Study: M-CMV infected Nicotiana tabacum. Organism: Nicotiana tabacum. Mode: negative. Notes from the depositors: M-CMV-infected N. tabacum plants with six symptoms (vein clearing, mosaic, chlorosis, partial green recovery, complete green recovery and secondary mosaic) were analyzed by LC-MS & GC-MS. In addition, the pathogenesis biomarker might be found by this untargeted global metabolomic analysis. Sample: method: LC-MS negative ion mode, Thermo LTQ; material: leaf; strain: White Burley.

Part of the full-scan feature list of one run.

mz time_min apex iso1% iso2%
564.1 2.37 1.3e3 29 -
549.1 2.37 1.1e3 33 -
588.0 2.37 8.3e2 - -
562.0 2.37 8.0e2 - -
321.2 2.37 7.1e2 - -
309.2 2.38 6.4e2 - -
90.2 2.39 2.3e3 - -
356.3 2.39 1.6e3 38 -
471.2 2.39 1.3e3 33 -
567.3 2.39 8.3e2 38 -
428.1 2.39 7.7e2 - -
738.0 2.39 4.1e3 - -
736.4 2.39 2.5e3 - -
406.1 2.39 1.9e3 - -
404.2 2.39 1.8e3 - -
775.1 2.39 1.3e3 - -
760.1 2.39 1.1e3 - -
419.3 2.39 1.1e3 - -
372.2 2.39 1.0e3 - -
120.1 2.39 9.4e2 - -
467.8 2.39 9.1e2 - -
467.2 2.39 6.7e2 - -
396.1 2.39 6.6e2 - -
782.4 2.39 5.7e2 - -
323.1 2.40 1.4e3 - -
429.2 2.40 5.9e2 - -
667.3 2.40 5.1e2 52 -
386.2 2.41 1.2e3 - -
333.3 2.41 7.3e2 - -
523.5 2.41 5.7e2 - -
363.2 2.41 5.7e2 - -
524.2 2.42 1.3e3 - -
523.1 2.42 5.8e2 - -
314.5 2.42 5.8e2 - -
222.2 2.43 1.2e3 - -
486.2 2.44 9.1e2 - -
317.4 2.44 6.0e2 - -
487.2 2.44 5.5e2 - -
436.1 2.44 9.5e2 - -
399.2 2.44 8.0e2 - -
